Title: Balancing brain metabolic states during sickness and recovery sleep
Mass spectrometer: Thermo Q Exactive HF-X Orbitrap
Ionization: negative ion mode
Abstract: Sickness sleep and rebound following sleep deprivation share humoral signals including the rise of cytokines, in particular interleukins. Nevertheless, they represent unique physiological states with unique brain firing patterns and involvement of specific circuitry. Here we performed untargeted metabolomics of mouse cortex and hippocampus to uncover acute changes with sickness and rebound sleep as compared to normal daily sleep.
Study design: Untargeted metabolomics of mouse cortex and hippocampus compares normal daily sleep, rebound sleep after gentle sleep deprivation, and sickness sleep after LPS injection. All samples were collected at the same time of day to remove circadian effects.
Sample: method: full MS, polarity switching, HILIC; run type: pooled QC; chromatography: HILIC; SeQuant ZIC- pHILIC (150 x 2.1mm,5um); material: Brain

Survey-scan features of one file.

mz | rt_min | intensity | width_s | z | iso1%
115.0400 | 19.03 | 9.5e5 | 20 | - | -
94.9926 | 19.03 | 9.4e5 | 7 | - | -
175.0438 | 19.03 | 3.2e5 | 52 | 1 | 17
134.0471 | 19.05 | 1.5e6 | 87 | - | -
124.0403 | 19.05 | 3.3e5 | 70 | - | -
89.0244 | 19.07 | 1.1e6 | 6 | - | -
102.0559 | 19.07 | 8.4e5 | 11 | - | -
156.0302 | 19.09 | 3.8e5 | 85 | - | -
101.0607 | 19.11 | 4.0e6 | 5 | - | -
194.9057 | 19.12 | 2.6e6 | 7 | - | -
234.9234 | 19.12 | 2.6e6 | 9 | - | -
138.0196 | 19.16 | 3.8e6 | 13 | - | -
78.9590 | 19.16 | 1.1e6 | 8 | - | -
115.0400 | 19.20 | 8.9e5 | 13 | - | -
196.9385 | 19.22 | 2.9e6 | 23 | - | -
94.9929 | 19.22 | 7.9e5 | 13 | - | -
394.8844 | 19.22 | 3.4e5 | 23 | - | -
234.9234 | 19.24 | 3.1e6 | 14 | - | -
84.0090 | 19.24 | 1.5e6 | 75 | - | -
252.9340 | 19.24 | 1.3e6 | 22 | - | -
312.9007 | 19.24 | 3.1e5 | 19 | - | -
414.8588 | 19.24 | 2.9e5 | 22 | - | -
89.0244 | 19.26 | 1.2e6 | 5 | - | -
112.9855 | 19.26 | 6.6e5 | 13 | - | -
330.9113 | 19.26 | 4.2e5 | 18 | 1 | 13
116.9284 | 19.28 | 3.6e6 | 17 | - | -
78.9590 | 19.30 | 8.2e5 | 23 | - | -
339.1997 | 19.30 | 3.8e5 | 13 | 1 | 21
255.2329 | 19.31 | 3.0e6 | 58 | - | -
265.1478 | 19.31 | 1.8e6 | 15 | 1 | 12
283.2642 | 19.31 | 1.8e6 | 24 | - | -
311.1686 | 19.31 | 7.6e5 | 13 | 1 | 18
325.1842 | 19.31 | 7.0e5 | 14 | 1 | 20
264.1604 | 19.31 | 3.9e5 | 31 | 1 | 13
235.1214 | 19.31 | 3.4e5 | 10 | - | -
170.9969 | 19.33 | 3.9e5 | 29 | - | -
115.0764 | 19.35 | 4.8e6 | 6 | - | -
143.1076 | 19.35 | 3.3e6 | 14 | - | -
89.0244 | 19.35 | 1.1e6 | 13 | 1 | 4
205.1597 | 19.37 | 7.2e5 | 13 | 1 | 15
248.9732 | 19.39 | 1.1e6 | 11 | - | -
105.9359 | 19.39 | 4.4e5 | 23 | - | -
115.0400 | 19.41 | 9.2e5 | 7 | - | -
233.1910 | 19.41 | 3.3e5 | 9 | 1 | 20
73.0295 | 19.45 | 2.0e6 | 11 | - | -
157.1233 | 19.47 | 4.7e6 | 32 | - | -
96.9695 | 19.47 | 2.2e6 | 70 | - | -
143.9155 | 19.47 | 3.2e5 | 46 | - | -
194.9058 | 19.49 | 4.8e6 | 54 | - | -
195.9057 | 19.49 | 7.6e5 | 46 | 1 | 9
172.9578 | 19.49 | 6.6e5 | 53 | - | -
114.9340 | 19.49 | 4.2e5 | 63 | - | -
101.0607 | 19.50 | 4.5e6 | 7 | - | -
138.0196 | 19.50 | 3.8e6 | 15 | - | -
143.1076 | 19.50 | 3.5e6 | 9 | - | -
87.0451 | 19.50 | 3.3e6 | 10 | - | -
121.0294 | 19.52 | 4.4e6 | 10 | - | -
129.0920 | 19.52 | 2.7e6 | 10 | - | -
73.0295 | 19.52 | 2.1e6 | 7 | - | -
89.0244 | 19.52 | 1.0e6 | 9 | - | -
115.0763 | 19.54 | 4.6e6 | 8 | - | -
141.0112 | 19.54 | 3.6e5 | 11 | - | -
117.9286 | 19.60 | 9.4e5 | 21 | - | -
115.0400 | 19.62 | 9.2e5 | 11 | - | -
272.8832 | 19.62 | 8.2e5 | 21 | - | -
121.0294 | 19.66 | 4.3e6 | 10 | - | -
216.8537 | 19.66 | 3.3e5 | 39 | - | -
87.0451 | 19.68 | 3.3e6 | 6 | - | -
115.0400 | 19.68 | 9.1e5 | 17 | - | -
157.1233 | 19.71 | 4.5e6 | 11 | - | -
93.0345 | 19.71 | 3.9e6 | 11 | - | -
138.0196 | 19.71 | 3.7e6 | 15 | - | -
143.1076 | 19.71 | 3.4e6 | 18 | - | -
129.0920 | 19.71 | 2.5e6 | 11 | - | -
93.0013 | 19.71 | 8.3e5 | 53 | - | -
156.9460 | 19.73 | 6.7e5 | 8 | - | -
351.3110 | 19.75 | 7.9e5 | 41 | - | -
137.9404 | 19.75 | 4.9e5 | 25 | - | -
95.9801 | 19.75 | 4.7e5 | 320 | - | -
233.8716 | 19.77 | 5.8e5 | 41 | - | -
133.0141 | 19.77 | 4.8e5 | 19 | - | -
93.0345 | 19.79 | 3.8e6 | 3 | - | -
129.0556 | 19.81 | 5.0e5 | 121 | - | -
174.9566 | 19.83 | 2.1e6 | 9 | - | -
121.0294 | 19.85 | 4.4e6 | 8 | - | -
93.0345 | 19.87 | 3.9e6 | 6 | - | -
101.0607 | 19.89 | 4.4e6 | 7 | - | -
133.0141 | 19.89 | 4.9e5 | 7 | - | -
76.9700 | 19.89 | 3.9e5 | 40 | - | -
101.0607 | 19.96 | 4.7e6 | 7 | - | -
93.0345 | 19.96 | 3.9e6 | 6 | - | -
129.0920 | 19.96 | 2.6e6 | 16 | - | -
73.0295 | 19.96 | 2.2e6 | 21 | - | -
112.0516 | 19.96 | 1.8e6 | 22 | - | -
171.1390 | 19.96 | 1.7e6 | 81 | - | -
151.0400 | 19.96 | 6.5e5 | 17 | - | -
133.0141 | 19.96 | 5.3e5 | 7 | - | -
117.9286 | 20.00 | 8.5e5 | 5 | - | -
121.0294 | 20.02 | 4.5e6 | 11 | - | -
78.9590 | 20.02 | 5.2e5 | 11 | - | -
157.1233 | 20.04 | 4.8e6 | 16 | - | -
138.0196 | 20.04 | 3.6e6 | 17 | - | -
143.1076 | 20.04 | 3.5e6 | 14 | - | -
133.0141 | 20.06 | 5.0e5 | 133 | - | -
121.0294 | 20.08 | 4.1e6 | 8 | - | -
151.0399 | 20.12 | 6.6e5 | 11 | - | -
174.9565 | 20.16 | 6.1e5 | 5 | - | -
143.1076 | 20.17 | 3.5e6 | 8 | - | -
96.9695 | 20.19 | 2.0e6 | 11 | - | -
101.0243 | 20.19 | 7.1e5 | 315 | - | -
138.0195 | 20.21 | 3.7e6 | 18 | - | -
73.0294 | 20.21 | 2.1e6 | 17 | - | -
179.0560 | 20.21 | 9.7e5 | 9 | - | -
152.0352 | 20.23 | 5.5e5 | 94 | - | -
93.0345 | 20.25 | 3.7e6 | 10 | - | -
106.0410 | 20.25 | 2.8e6 | 5 | - | -
132.0566 | 20.25 | 4.3e5 | 5 | - | -
107.0362 | 20.25 | 4.1e5 | 5 | - | -
91.0300 | 20.25 | 3.1e5 | 17 | - | -
112.0515 | 20.27 | 1.8e6 | 6 | - | -
143.1076 | 20.29 | 3.4e6 | 16 | - | -
96.9695 | 20.35 | 2.0e6 | 10 | - | -
112.0515 | 20.37 | 2.0e6 | 24 | - | -
179.0560 | 20.37 | 9.4e5 | 7 | - | -
101.0607 | 20.38 | 4.2e6 | 7 | - | -
138.0195 | 20.40 | 3.7e6 | 6 | - | -
255.2329 | 20.40 | 2.9e6 | 22 | - | -
174.0406 | 20.40 | 2.9e6 | 16 | - | -
78.9590 | 20.40 | 4.6e5 | 25 | - | -
121.0294 | 20.48 | 4.2e6 | 7 | - | -
101.0607 | 20.50 | 4.3e6 | 5 | - | -
93.0345 | 20.50 | 3.5e6 | 7 | - | -
179.0560 | 20.54 | 9.6e5 | 170 | - | -
93.0345 | 20.58 | 3.7e6 | 6 | - | -
84.0090 | 20.61 | 1.2e6 | 10 | - | -
101.0607 | 20.63 | 4.6e6 | 11 | - | -
93.0345 | 20.63 | 3.9e6 | 13 | - | -
138.0195 | 20.63 | 3.6e6 | 14 | - | -
143.1076 | 20.63 | 3.4e6 | 11 | - | -
255.2329 | 20.63 | 2.8e6 | 11 | - | -
76.9700 | 20.63 | 3.1e5 | 40 | - | -
121.0294 | 20.67 | 3.8e6 | 8 | - | -
255.2329 | 20.71 | 3.0e6 | 5 | - | -
138.0195 | 20.73 | 3.6e6 | 15 | - | -
107.0362 | 20.73 | 4.3e5 | 11 | - | -
136.0515 | 20.73 | 3.2e5 | 6 | - | -
101.0607 | 20.75 | 4.5e6 | 9 | - | -
106.0410 | 20.75 | 3.4e6 | 5 | 1 | 5
132.0566 | 20.75 | 3.6e5 | 11 | - | -
84.0090 | 20.77 | 1.2e6 | 11 | - | -
121.0294 | 20.79 | 4.6e6 | 10 | - | -
106.0409 | 20.84 | 3.6e6 | 6 | - | -
143.1076 | 20.84 | 3.4e6 | 17 | - | -
112.0515 | 20.84 | 1.6e6 | 22 | - | -
101.0607 | 20.86 | 4.7e6 | 10 | - | -
129.0920 | 20.86 | 2.7e6 | 46 | - | -
166.9935 | 20.86 | 1.1e6 | 7 | - | -
96.9695 | 20.92 | 2.0e6 | 29 | - | -
166.9935 | 20.96 | 1.0e6 | 7 | - | -
121.0294 | 20.98 | 4.4e6 | 13 | - | -
126.0308 | 20.98 | 7.6e5 | 142 | - | -
87.0451 | 21.00 | 3.6e6 | 22 | - | -
143.1076 | 21.00 | 3.5e6 | 5 | - | -
84.0090 | 21.00 | 1.3e6 | 64 | - | -
107.0362 | 21.00 | 7.5e5 | 11 | - | -
132.0565 | 21.00 | 5.9e5 | 11 | - | -
136.0514 | 21.00 | 4.5e5 | 5 | - | -
145.0518 | 21.00 | 3.6e5 | 7 | - | -
133.0518 | 21.00 | 3.1e5 | 11 | - | -
121.0294 | 21.04 | 4.5e6 | 9 | - | -
106.0410 | 21.04 | 2.7e6 | 7 | 1 | 10
105.0556 | 21.04 | 5.4e5 | 162 | - | -
93.0345 | 21.05 | 4.0e6 | 16 | - | -
255.2328 | 21.05 | 3.2e6 | 21 | - | -
121.0293 | 21.07 | 4.4e6 | 3 | - | -
143.1076 | 21.07 | 3.4e6 | 18 | - | -
219.1753 | 21.07 | 2.9e6 | 60 | - | -
174.0406 | 21.07 | 2.9e6 | 65 | - | -
151.0399 | 21.07 | 6.8e5 | 345 | - | -
93.0344 | 21.09 | 3.8e6 | 7 | - | -
106.0409 | 21.11 | 4.0e6 | 7 | - | -
121.0294 | 21.13 | 4.7e6 | 7 | - | -
138.0195 | 21.15 | 3.6e6 | 25 | - | -
85.0294 | 21.15 | 7.5e5 | 32 | - | -
121.0293 | 21.19 | 4.4e6 | 10 | - | -
87.0451 | 21.19 | 3.6e6 | 11 | - | -
255.2328 | 21.21 | 3.2e6 | 15 | - | -
166.9935 | 21.21 | 1.0e6 | 14 | - | -
101.0607 | 21.27 | 4.6e6 | 11 | - | -
283.2641 | 21.27 | 2.4e6 | 344 | - | -
112.0515 | 21.27 | 1.4e6 | 8 | - | -
109.0406 | 21.28 | 1.4e6 | 6 | - | -
83.0250 | 21.28 | 1.2e6 | 6 | - | -
107.0362 | 21.28 | 9.0e5 | 5 | - | -
91.0300 | 21.28 | 7.6e5 | 5 | - | -
123.0563 | 21.28 | 6.6e5 | 250 | - | -
132.0565 | 21.28 | 6.1e5 | 5 | - | -
92.0253 | 21.28 | 5.2e5 | 11 | - | -
136.0515 | 21.28 | 4.6e5 | 5 | - | -
163.0623 | 21.28 | 4.4e5 | 5 | - | -
145.0518 | 21.28 | 4.1e5 | 5 | - | -
148.0515 | 21.28 | 4.0e5 | 5 | - | -
110.0358 | 21.28 | 4.0e5 | 6 | - | -
133.0518 | 21.28 | 3.6e5 | 5 | - | -
107.0443 | 21.28 | 3.5e5 | 5 | - | -
134.0358 | 21.28 | 3.3e5 | 6 | - | -
121.0518 | 21.28 | 3.3e5 | 5 | - | -
105.0457 | 21.28 | 3.1e5 | 6 | - | -
111.0562 | 21.28 | 3.1e5 | 10 | - | -
120.0566 | 21.30 | 4.2e5 | 6 | - | -
96.9695 | 21.36 | 1.9e6 | 6 | - | -
101.0607 | 21.38 | 4.7e6 | 29 | - | -
93.0345 | 21.38 | 3.8e6 | 5 | - | -
83.0250 | 21.38 | 9.1e5 | 5 | - | -
82.0410 | 21.38 | 3.4e5 | 11 | - | -
255.2328 | 21.42 | 3.3e6 | 7 | - | -
78.9590 | 21.42 | 4.5e5 | 226 | - | -
129.0920 | 21.44 | 2.7e6 | 32 | - | -
171.1389 | 21.44 | 1.7e6 | 138 | - | -
93.0345 | 21.48 | 3.8e6 | 8 | - | -
143.1076 | 21.48 | 3.5e6 | 10 | - | -
112.0515 | 21.48 | 1.4e6 | 9 | - | -
121.0294 | 21.49 | 4.4e6 | 8 | - | -
96.9695 | 21.49 | 1.9e6 | 9 | - | -
112.9858 | 21.49 | 8.6e5 | 7 | - | -
85.0294 | 21.49 | 7.8e5 | 26 | - | -
106.0409 | 21.55 | 4.1e6 | 28 | - | -
115.0399 | 21.57 | 1.0e6 | 307 | - | -
112.9855 | 21.57 | 9.4e5 | 311 | - | -
112.0515 | 21.61 | 1.3e6 | 39 | - | -
93.0345 | 21.63 | 3.8e6 | 14 | - | -
166.9935 | 21.63 | 1.1e6 | 28 | - | -
85.0294 | 21.65 | 7.9e5 | 11 | - | -
107.0362 | 21.67 | 9.2e5 | 5 | - | -
132.0565 | 21.67 | 6.9e5 | 5 | - | -
91.0300 | 21.67 | 6.3e5 | 5 | - | -
163.0623 | 21.67 | 4.9e5 | 5 | - | -
120.0566 | 21.67 | 4.8e5 | 5 | - | -
136.0515 | 21.67 | 4.0e5 | 9 | - | -
121.0518 | 21.67 | 3.8e5 | 5 | - | -
145.0518 | 21.67 | 3.8e5 | 6 | - | -
148.0515 | 21.67 | 3.6e5 | 6 | - | -
130.0408 | 21.67 | 3.4e5 | 5 | - | -
133.0518 | 21.67 | 3.3e5 | 7 | - | -
107.0443 | 21.67 | 3.3e5 | 5 | - | -
105.0457 | 21.67 | 3.0e5 | 5 | - | -
174.0406 | 21.71 | 2.5e6 | 67 | - | -
129.0920 | 21.72 | 2.6e6 | 49 | - | -
138.0195 | 21.74 | 3.5e6 | 21 | - | -
87.0451 | 21.76 | 3.6e6 | 10 | - | -
143.1076 | 21.76 | 3.4e6 | 31 | - | -
96.9695 | 21.76 | 1.8e6 | 13 | - | -
121.0294 | 21.80 | 3.9e6 | 8 | - | -
87.0451 | 21.80 | 3.4e6 | 9 | - | -
128.0352 | 21.82 | 4.5e6 | 11 | - | -
93.0345 | 21.84 | 3.8e6 | 6 | - | -
96.9695 | 21.86 | 1.8e6 | 14 | - | -
101.0607 | 21.90 | 4.6e6 | 9 | - | -
166.9936 | 21.90 | 1.0e6 | 13 | - | -
138.0195 | 21.93 | 3.5e6 | 14 | - | -
128.0352 | 21.95 | 4.5e6 | 8 | - | -
107.0362 | 21.95 | 7.8e5 | 5 | - | -
126.0308 | 21.95 | 7.5e5 | 41 | - | -
132.0566 | 21.95 | 5.7e5 | 5 | - | -
91.0300 | 21.95 | 5.7e5 | 5 | - | -
145.0518 | 21.95 | 3.4e5 | 5 | - | -
133.0518 | 21.95 | 3.0e5 | 5 | - | -
128.0352 | 22.09 | 4.2e6 | 13 | - | -
138.0195 | 22.13 | 3.6e6 | 11 | - | -
143.1076 | 22.14 | 3.3e6 | 14 | - | -
152.0352 | 22.16 | 5.0e5 | 71 | - | -
96.9695 | 22.18 | 1.8e6 | 11 | - | -
101.0606 | 22.22 | 4.4e6 | 9 | - | -
85.0294 | 22.22 | 7.6e5 | 24 | - | -
106.0410 | 22.24 | 4.4e6 | 6 | 1 | 5
96.9695 | 22.24 | 1.8e6 | 6 | - | -
107.0362 | 22.24 | 6.9e5 | 10 | - | -
132.0566 | 22.24 | 4.6e5 | 11 | - | -
163.0623 | 22.24 | 3.0e5 | 16 | - | -
73.0294 | 22.30 | 2.2e6 | 65 | - | -
128.0352 | 22.32 | 4.2e6 | 9 | - | -
112.0515 | 22.32 | 1.2e6 | 38 | - | -
106.0410 | 22.34 | 3.2e6 | 5 | - | -
101.0607 | 22.36 | 4.7e6 | 5 | - | -
84.0090 | 22.37 | 1.3e6 | 50 | - | -
101.0607 | 22.45 | 4.6e6 | 18 | - | -
166.9935 | 22.47 | 1.4e6 | 47 | - | -
121.0293 | 22.51 | 4.3e6 | 11 | - | -
87.0451 | 22.57 | 3.7e6 | 13 | - | -
143.1076 | 22.57 | 3.4e6 | 28 | - | -
129.0920 | 22.57 | 2.6e6 | 16 | - | -
237.1243 | 22.57 | 2.4e6 | 212 | - | -
106.0409 | 22.64 | 3.5e6 | 5 | 1 | 5
107.0362 | 22.64 | 5.3e5 | 5 | - | -
91.0300 | 22.64 | 4.0e5 | 5 | - | -
132.0566 | 22.64 | 3.9e5 | 5 | - | -
93.0345 | 22.66 | 3.6e6 | 6 | - | -
96.9695 | 22.66 | 1.8e6 | 23 | - | -
85.0294 | 22.66 | 7.8e5 | 20 | - | -
115.0764 | 22.72 | 4.8e6 | 5 | - | -
174.0406 | 22.74 | 2.2e6 | 26 | - | -
93.0345 | 22.76 | 3.7e6 | 3 | - | -
87.0451 | 22.85 | 3.6e6 | 14 | - | -
138.0195 | 22.87 | 3.7e6 | 24 | - | -
121.0294 | 22.89 | 4.2e6 | 17 | - | -
106.0409 | 22.89 | 4.1e6 | 5 | - | -
255.2329 | 22.89 | 3.1e6 | 37 | - | -
84.0090 | 22.89 | 1.3e6 | 30 | - | -
166.9935 | 22.89 | 1.1e6 | 7 | - | -
101.0607 | 22.97 | 4.5e6 | 6 | - | -
128.0352 | 22.97 | 3.7e6 | 5 | - | -
89.0244 | 22.97 | 1.5e6 | 203 | - | -
91.0220 | 22.99 | 4.8e6 | 21 | - | -
121.0294 | 22.99 | 4.4e6 | 10 | - | -
93.0345 | 22.99 | 3.8e6 | 16 | - | -
101.0606 | 23.01 | 4.0e6 | 6 | - | -
96.9695 | 23.01 | 1.7e6 | 9 | - | -
93.0345 | 23.06 | 3.6e6 | 5 | - | -
112.0515 | 23.06 | 1.1e6 | 10 | - | -
166.9935 | 23.10 | 1.1e6 | 10 | - | -
93.0345 | 23.12 | 3.9e6 | 16 | - | -
219.1753 | 23.12 | 2.9e6 | 72 | - | -
129.0920 | 23.12 | 2.6e6 | 45 | - | -
152.0352 | 23.12 | 4.6e5 | 18 | - | -
87.0451 | 23.14 | 3.5e6 | 23 | - | -
73.0294 | 23.14 | 2.1e6 | 21 | - | -
166.9935 | 23.16 | 1.0e6 | 13 | - | -
106.0409 | 23.22 | 3.2e6 | 6 | - | -
83.0250 | 23.22 | 7.2e5 | 15 | - | -
101.0607 | 23.23 | 4.5e6 | 6 | - | -
128.0352 | 23.23 | 3.5e6 | 14 | - | -
85.0294 | 23.23 | 7.8e5 | 18 | - | -
121.0293 | 23.29 | 4.2e6 | 6 | - | -
128.0352 | 23.29 | 3.5e6 | 11 | - | -
121.0294 | 23.33 | 4.1e6 | 7 | - | -
96.9695 | 23.39 | 1.7e6 | 6 | - | -
112.0515 | 23.41 | 1.1e6 | 62 | - | -
166.9935 | 23.41 | 1.0e6 | 8 | - | -
152.0352 | 23.41 | 4.8e5 | 13 | 1 | 9
219.1753 | 23.43 | 2.9e6 | 21 | - | -
85.0294 | 23.43 | 7.7e5 | 14 | 1 | 6
121.0294 | 23.46 | 3.9e6 | 3 | - | -
93.0345 | 23.46 | 3.4e6 | 8 | - | -
143.1076 | 23.46 | 3.1e6 | 6 | - | -
121.0294 | 23.50 | 3.9e6 | 5 | - | -
128.0352 | 23.50 | 3.5e6 | 6 | - | -
87.0451 | 23.50 | 3.3e6 | 5 | - | -
255.2328 | 23.50 | 2.8e6 | 6 | - | -
107.0362 | 23.50 | 2.2e6 | 5 | - | -
132.0566 | 23.50 | 1.1e6 | 5 | - | -
121.0518 | 23.50 | 9.1e5 | 5 | - | -
163.0622 | 23.50 | 8.3e5 | 5 | - | -
145.0518 | 23.50 | 7.0e5 | 8 | - | -
148.0515 | 23.50 | 6.3e5 | 5 | - | -
136.0515 | 23.50 | 6.1e5 | 5 | - | -
122.0358 | 23.50 | 4.8e5 | 5 | - | -
133.0518 | 23.50 | 4.8e5 | 5 | - | -
134.0358 | 23.50 | 4.7e5 | 5 | - | -
131.0362 | 23.50 | 4.2e5 | 9 | - | -
120.0566 | 23.50 | 4.1e5 | 14 | - | -
118.0409 | 23.50 | 3.8e5 | 6 | - | -
108.0202 | 23.50 | 3.7e5 | 10 | - | -
147.0675 | 23.50 | 3.4e5 | 6 | - | -
175.0624 | 23.50 | 3.3e5 | 14 | - | -
101.0607 | 23.56 | 4.3e6 | 8 | - | -
106.0410 | 23.56 | 4.0e6 | 3 | 1 | 5
128.0352 | 23.56 | 3.5e6 | 8 | - | -
143.1076 | 23.56 | 3.3e6 | 6 | - | -
109.0406 | 23.56 | 1.3e6 | 10 | - | -
83.0251 | 23.56 | 9.6e5 | 5 | - | -
91.0301 | 23.56 | 5.2e5 | 6 | - | -
82.0410 | 23.56 | 4.0e5 | 9 | - | -
121.0518 | 23.58 | 4.6e5 | 5 | - | -
150.0671 | 23.58 | 3.7e5 | 8 | - | -
96.9695 | 23.60 | 1.6e6 | 8 | - | -
85.0294 | 23.62 | 8.3e5 | 10 | - | -
138.0195 | 23.64 | 3.6e6 | 8 | - | -
87.0451 | 23.64 | 3.5e6 | 8 | - | -
255.2329 | 23.64 | 2.9e6 | 8 | - | -
129.0920 | 23.64 | 2.5e6 | 13 | - | -
73.0294 | 23.64 | 2.1e6 | 13 | - | -
174.0406 | 23.64 | 2.1e6 | 33 | - | -
138.0195 | 23.71 | 3.5e6 | 6 | - | -
106.0409 | 23.73 | 3.7e6 | 5 | - | -
87.0451 | 23.73 | 3.5e6 | 10 | - | -
96.9695 | 23.73 | 1.7e6 | 25 | - | -
83.0250 | 23.73 | 6.6e5 | 30 | - | -
166.9936 | 23.75 | 1.2e6 | 21 | 1 | 4
91.0221 | 23.77 | 4.6e6 | 7 | - | -
93.0345 | 23.77 | 3.7e6 | 6 | - | -
128.0352 | 23.77 | 3.4e6 | 14 | - | -
174.0406 | 23.77 | 2.1e6 | 19 | - | -
123.0215 | 23.79 | 3.4e5 | 21 | - | -
143.1076 | 23.81 | 3.2e6 | 27 | - | -
121.0294 | 23.85 | 4.3e6 | 21 | - | -
85.0294 | 23.85 | 7.9e5 | 10 | - | -
101.0607 | 23.87 | 4.5e6 | 30 | - | -
129.0920 | 23.87 | 2.6e6 | 41 | - | -
84.0090 | 23.87 | 1.2e6 | 25 | - | -
91.0220 | 23.92 | 4.6e6 | 11 | - | -
